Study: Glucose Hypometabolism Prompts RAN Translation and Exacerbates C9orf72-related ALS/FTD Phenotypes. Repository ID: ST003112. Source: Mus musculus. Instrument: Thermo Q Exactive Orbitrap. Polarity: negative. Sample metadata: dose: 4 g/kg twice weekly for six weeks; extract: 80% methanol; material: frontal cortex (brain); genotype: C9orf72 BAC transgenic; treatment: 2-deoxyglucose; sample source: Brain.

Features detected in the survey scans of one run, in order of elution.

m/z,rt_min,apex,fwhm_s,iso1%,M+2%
336.899,14.07,4.1e4,27,-,-
254.991,14.07,3.8e4,12,-,-
232.952,14.07,3.4e4,8,-,-
254.921,14.07,3.2e4,16,-,-
278.921,14.07,2.8e4,44,-,-
259.013,14.09,2.2e5,14,-,-
209.030,14.09,8.1e4,74,-,-
135.945,14.09,3.0e4,21,-,-
188.020,14.09,2.8e4,14,-,-
366.937,14.09,2.7e4,7,-,-
194.906,14.11,2.5e5,95,-,-
118.999,14.11,8.3e4,12,-,-
218.013,14.11,6.3e4,9,-,-
254.034,14.11,3.9e4,9,-,-
198.954,14.11,3.1e4,106,-,-
340.924,14.11,2.7e4,27,-,-
350.861,14.11,2.7e4,35,-,-
459.066,14.13,8.3e4,13,-,-
131.083,14.13,4.8e4,15,-,-
181.014,14.15,1.1e5,29,-,-
195.906,14.15,4.9e4,84,-,-
203.056,14.15,4.6e4,25,-,-
149.009,14.15,2.7e4,14,-,-
125.900,14.17,4.4e4,16,-,-
165.041,14.17,3.4e4,95,-,-
532.101,14.17,3.0e4,15,-,-
213.008,14.17,3.0e4,19,-,-
489.076,14.19,1.3e5,14,22,-
588.075,14.19,9.8e4,13,26,-
182.046,14.19,3.2e4,125,-,-
461.027,14.21,2.5e5,20,-,-
511.105,14.21,6.5e4,15,-,-
153.019,14.21,6.4e4,253,-,-
400.066,14.21,4.7e4,19,-,-
443.017,14.24,2.7e5,21,14,18
115.040,14.24,2.7e5,58,7,-
313.004,14.24,1.1e5,44,-,-
423.043,14.24,9.8e4,15,-,-
495.110,14.24,7.7e4,16,-,-
306.090,14.24,5.5e4,15,-,-
285.060,14.24,3.1e4,12,-,-
441.082,14.24,2.8e4,5,-,-
122.025,14.26,2.5e5,46,-,-
171.103,14.26,7.3e4,314,-,-
651.138,14.26,5.5e4,11,-,-
485.035,14.26,4.9e4,10,-,-
341.040,14.26,4.2e4,12,-,-
150.002,14.26,3.9e4,117,-,-
479.037,14.26,3.7e4,15,-,-
529.099,14.26,3.4e4,7,-,-
519.017,14.26,3.4e4,12,-,-
172.098,14.26,2.8e4,172,-,-
75.009,14.28,3.2e5,145,-,-
270.102,14.28,2.0e5,302,-,-
225.007,14.28,1.9e5,15,-,-
475.087,14.28,5.0e4,15,-,-
727.133,14.28,4.7e4,10,-,-
226.036,14.28,3.1e4,16,-,-
407.069,14.28,3.1e4,15,-,-
239.140,14.28,3.0e4,58,-,-
487.024,14.28,2.7e4,11,-,-
112.986,14.30,4.0e5,59,-,-
629.156,14.30,2.2e5,11,27,-
127.015,14.30,2.0e5,171,-,-
403.009,14.30,1.3e5,14,21,-
75.773,14.30,7.6e4,15,-,-
87.020,14.30,6.2e4,304,-,-
381.061,14.30,5.7e4,14,-,-
241.980,14.30,4.5e4,15,-,-
705.151,14.30,4.2e4,11,-,-
415.076,14.30,3.8e4,16,-,-
426.023,14.30,3.4e4,38,-,-
503.045,14.30,2.8e4,7,-,-
462.030,14.32,4.6e4,23,-,-
100.040,14.32,4.0e4,301,-,-
303.112,14.32,3.8e4,11,-,-
175.999,14.34,1.6e5,11,-,-
443.098,14.34,5.5e4,19,-,-
154.051,14.34,5.1e4,318,-,-
302.949,14.34,4.2e4,10,-,-
159.103,14.34,3.3e4,250,-,-
138.031,14.34,3.2e4,114,-,-
303.055,14.34,3.1e4,5,-,-
332.031,14.36,1.0e5,14,26,-
665.069,14.36,1.0e5,15,-,-
657.095,14.36,7.5e4,10,-,-
347.047,14.36,4.3e4,15,-,-
261.008,14.36,4.2e4,21,-,-
565.098,14.36,4.0e4,15,-,-
329.028,14.36,3.9e4,11,-,-
312.008,14.36,3.2e4,37,-,-
195.992,14.38,2.0e5,13,-,-
159.114,14.38,1.5e5,18,-,-
374.986,14.38,7.9e4,13,-,-
185.082,14.38,6.0e4,317,-,-
125.900,14.38,5.0e4,20,-,-
151.051,14.40,7.9e4,325,-,-
119.030,14.40,3.5e4,14,-,-
172.061,14.40,3.0e4,129,-,-
294.029,14.42,4.0e4,20,-,-
